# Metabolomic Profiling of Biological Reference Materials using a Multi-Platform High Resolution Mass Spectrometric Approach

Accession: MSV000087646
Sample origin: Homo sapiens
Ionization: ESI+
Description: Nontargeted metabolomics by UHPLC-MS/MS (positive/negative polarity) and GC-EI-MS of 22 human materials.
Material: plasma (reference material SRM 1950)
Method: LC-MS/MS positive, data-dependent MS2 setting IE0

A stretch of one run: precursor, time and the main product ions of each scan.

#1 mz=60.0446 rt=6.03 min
54.006:1,60.045:100

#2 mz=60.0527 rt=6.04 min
54.006:1,57.996:1,60.053:100

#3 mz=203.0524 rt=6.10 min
67.898:4,117.953:5,157.076:39,185.133:5
203.053:100

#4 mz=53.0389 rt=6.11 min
50.015:2,51.023:7,53.039:100

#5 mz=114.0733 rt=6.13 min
72.081:8,72.937:100,73.047:12,90.948:63
91.057:57,108.958:16

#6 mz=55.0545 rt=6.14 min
53.003:16,53.039:35,55.055:100

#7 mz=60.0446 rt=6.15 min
54.006:1,60.045:100

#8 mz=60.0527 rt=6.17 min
52.986:1,54.962:1,60.053:100

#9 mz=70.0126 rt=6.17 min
56.965:100,67.510:15

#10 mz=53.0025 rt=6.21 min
50.015:1,51.023:3,53.003:100

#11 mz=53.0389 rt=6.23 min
50.015:2,51.023:8,53.039:100

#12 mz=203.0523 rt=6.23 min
131.040:4,134.970:5,203.053:100

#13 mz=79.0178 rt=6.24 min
52.031:3,53.003:16,53.039:9,55.018:4
56.965:100,58.505:4,67.510:21,76.515:28
79.021:4

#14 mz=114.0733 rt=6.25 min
72.081:8,72.937:100,73.047:11,90.948:63
91.057:52,108.958:18

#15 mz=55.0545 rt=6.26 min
51.023:2,53.003:16,53.039:35,55.055:100

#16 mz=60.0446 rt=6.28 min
59.990:1,60.045:100,60.053:63,60.081:61

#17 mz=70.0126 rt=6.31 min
56.965:100,58.505:5,67.510:23

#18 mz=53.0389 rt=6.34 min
50.015:2,51.023:9,53.039:100

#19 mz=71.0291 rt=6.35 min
50.516:9,53.039:5,55.935:11,56.965:9
58.998:17,59.521:100,60.022:12,68.526:78
71.029:97

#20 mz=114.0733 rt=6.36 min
72.081:6,72.937:100,73.047:8,90.948:65
91.057:37,108.958:16

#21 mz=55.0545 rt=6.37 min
51.023:2,53.003:15,53.039:39,55.055:100

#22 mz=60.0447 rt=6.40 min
60.045:100,60.053:36,60.081:51

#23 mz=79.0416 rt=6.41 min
52.031:5,53.003:28,53.039:4,55.018:11
56.965:100,58.505:5,67.510:22,76.515:25
79.042:59

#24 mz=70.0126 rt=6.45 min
56.965:100,58.505:5,67.510:21

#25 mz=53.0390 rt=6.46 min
50.015:2,51.023:9,53.039:100

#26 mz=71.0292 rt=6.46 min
50.516:8,51.097:6,53.867:5,54.034:8
55.935:7,56.965:5,58.998:17,59.521:100
60.022:11,68.527:73,71.029:79

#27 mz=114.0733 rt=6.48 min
72.081:6,72.937:100,73.047:8,90.948:64
91.057:32,108.958:17

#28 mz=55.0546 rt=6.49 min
51.023:1,53.003:15,53.039:36,55.055:100

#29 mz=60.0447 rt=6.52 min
59.961:1,60.045:100,60.053:22,60.081:33

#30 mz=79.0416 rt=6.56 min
52.031:9,53.003:40,53.039:6,55.018:13
56.965:100,67.510:22,76.515:25,79.042:88

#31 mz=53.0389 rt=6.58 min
50.016:2,51.023:8,53.039:100

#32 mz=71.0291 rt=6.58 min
50.516:8,54.034:7,55.935:7,56.965:9
58.998:22,59.521:100,60.022:6,68.526:73
69.027:7,71.029:78

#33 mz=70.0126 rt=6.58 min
56.965:100,67.510:17

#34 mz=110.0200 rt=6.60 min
63.052:8,68.982:13,82.065:12,86.993:33
87.004:9,87.901:7,100.024:38,105.003:100

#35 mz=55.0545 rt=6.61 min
51.023:2,53.003:13,53.039:37,55.055:100

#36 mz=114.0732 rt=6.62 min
72.081:5,72.937:100,73.047:7,90.948:63
91.057:34,108.958:17

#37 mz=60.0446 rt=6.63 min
60.045:100,60.053:17,60.081:31

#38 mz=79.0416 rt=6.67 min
52.031:7,53.003:40,53.039:5,55.018:13
56.965:100,67.510:20,71.013:3,76.515:16
79.042:88

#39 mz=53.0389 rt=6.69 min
50.015:3,51.023:8,53.039:100

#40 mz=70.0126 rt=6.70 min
56.965:100,58.505:6,67.510:21

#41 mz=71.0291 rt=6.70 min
53.039:5,54.034:7,55.935:7,58.998:21
59.521:100,60.022:11,62.013:4,63.278:4
67.819:5,68.526:61,69.027:6,71.029:61

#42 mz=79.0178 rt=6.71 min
52.031:6,53.003:44,53.039:5,55.018:16
56.965:100,58.505:4,67.510:25,76.515:24

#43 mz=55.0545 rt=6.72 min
51.023:2,53.003:14,53.039:35,55.055:100

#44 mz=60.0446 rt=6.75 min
60.045:100,60.053:13,60.081:25

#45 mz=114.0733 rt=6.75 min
72.081:6,72.937:100,73.047:7,90.948:66
91.057:36,108.958:17

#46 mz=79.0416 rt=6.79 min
52.031:10,53.003:45,53.039:5,55.018:17
56.965:100,67.510:21,76.515:26,79.042:98

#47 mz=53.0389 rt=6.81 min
50.015:2,51.023:9,53.039:100

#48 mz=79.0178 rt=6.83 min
52.031:11,53.003:46,53.039:4,55.018:17
56.965:100,67.510:21,76.515:23

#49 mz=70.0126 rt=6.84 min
56.965:100,67.510:18

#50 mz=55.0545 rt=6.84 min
51.023:1,53.003:18,53.039:37,55.055:100

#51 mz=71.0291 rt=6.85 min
53.039:5,54.034:8,55.935:8,58.998:16
59.521:100,60.022:15,68.526:87,69.027:9
71.029:84

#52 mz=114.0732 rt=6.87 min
72.081:5,72.937:100,73.047:8,90.948:63
91.057:37,108.958:17

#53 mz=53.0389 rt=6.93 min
50.015:3,51.023:8,53.039:100

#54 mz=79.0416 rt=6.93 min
51.023:3,52.031:10,53.003:45,53.039:4
55.018:15,56.965:87,67.510:20,76.515:26
79.042:100

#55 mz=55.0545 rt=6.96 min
51.023:1,53.003:17,53.039:37,55.055:100

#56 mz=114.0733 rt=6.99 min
72.081:6,72.937:100,73.047:9,90.948:64
91.057:37,108.958:17

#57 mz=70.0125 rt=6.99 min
56.965:100,67.510:21

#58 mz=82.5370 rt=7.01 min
53.003:3,55.055:47,56.050:3,58.998:14
59.999:3,60.022:4,62.024:3,71.029:100
77.008:12,78.009:3,80.034:41,80.057:6

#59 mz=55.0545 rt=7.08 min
51.023:2,53.003:17,53.039:35,55.055:100

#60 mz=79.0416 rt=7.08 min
52.031:9,53.003:50,53.039:3,55.018:15
56.965:84,67.510:15,76.515:21,79.042:100

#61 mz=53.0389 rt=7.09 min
50.015:3,51.023:9,53.039:100

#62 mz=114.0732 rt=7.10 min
72.081:5,72.937:100,73.047:9,90.948:64
91.057:36,108.958:16

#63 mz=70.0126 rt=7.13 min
56.965:100,67.510:26

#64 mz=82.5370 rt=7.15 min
53.003:3,55.055:41,56.050:4,58.998:12
69.027:5,71.029:100,77.008:15,78.009:3
80.034:45,80.058:7

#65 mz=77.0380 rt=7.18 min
50.015:15,51.023:100,53.039:30,77.039:42

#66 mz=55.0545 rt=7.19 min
51.023:2,53.003:17,53.039:41,55.055:100

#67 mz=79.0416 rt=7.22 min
50.015:3,51.023:4,52.031:8,53.003:45
53.039:19,55.018:20,56.965:85,67.510:17
71.013:3,76.515:21,77.039:3,79.042:100

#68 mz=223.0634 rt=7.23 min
123.926:5,167.890:4,198.047:4,207.032:9
223.063:100

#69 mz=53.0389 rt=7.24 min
50.015:2,51.023:8,53.039:100

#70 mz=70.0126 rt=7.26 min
56.965:100,67.510:24

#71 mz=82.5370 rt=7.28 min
55.055:41,58.998:15,59.999:4,60.022:5
71.029:100,77.008:16,78.009:5,80.034:56
80.057:6

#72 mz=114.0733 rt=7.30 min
72.081:5,72.937:100,73.047:9,90.948:65
91.057:38,108.958:16

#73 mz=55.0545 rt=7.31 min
51.023:2,53.003:13,53.039:32,55.055:100

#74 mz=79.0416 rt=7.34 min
52.031:8,53.003:47,55.018:19,56.965:79
67.510:19,76.515:19,79.042:100

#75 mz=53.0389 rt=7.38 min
50.016:2,51.023:8,53.039:100

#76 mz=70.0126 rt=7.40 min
56.965:100,67.510:26

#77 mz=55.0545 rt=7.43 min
51.023:2,53.003:14,53.039:35,55.055:100

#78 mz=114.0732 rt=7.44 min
72.081:6,72.937:100,73.047:9,90.948:68
91.057:45,108.958:17

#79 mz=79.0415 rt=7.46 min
52.031:11,53.003:47,55.018:15,56.965:75
58.505:2,67.510:13,71.013:2,76.515:16
79.042:100

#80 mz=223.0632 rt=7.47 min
68.958:5,195.079:6,199.997:6,207.032:16
223.063:100

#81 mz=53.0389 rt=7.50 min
50.015:2,51.023:8,53.039:100

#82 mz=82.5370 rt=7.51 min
53.002:4,55.055:27,58.998:14,62.024:4
69.027:5,71.029:100,77.008:11,80.034:52
80.058:5

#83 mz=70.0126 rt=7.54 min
56.965:100,67.510:28

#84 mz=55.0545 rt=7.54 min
51.023:2,53.003:16,53.039:37,55.055:100

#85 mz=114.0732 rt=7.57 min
72.081:6,72.937:100,73.047:11,90.948:63
91.057:45,108.958:16

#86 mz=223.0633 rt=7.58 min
109.977:5,120.081:16,152.938:5,181.073:9
182.075:16,198.047:7,207.032:9,223.063:100

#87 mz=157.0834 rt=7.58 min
53.939:5,74.938:7,91.096:3,92.948:6
115.964:42,133.950:4,133.975:23,157.084:100

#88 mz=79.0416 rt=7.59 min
52.031:9,53.003:45,53.039:3,54.010:3
55.018:18,56.965:68,64.018:2,67.510:16
71.013:3,76.515:17,79.042:100

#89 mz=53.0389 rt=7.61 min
50.015:2,51.023:8,53.039:100

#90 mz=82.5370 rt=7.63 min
53.002:3,55.055:31,58.998:10,62.024:5
69.027:4,71.029:100,77.008:15,80.034:40
80.058:3

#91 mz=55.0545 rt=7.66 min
51.023:1,53.003:14,53.039:37,55.055:100
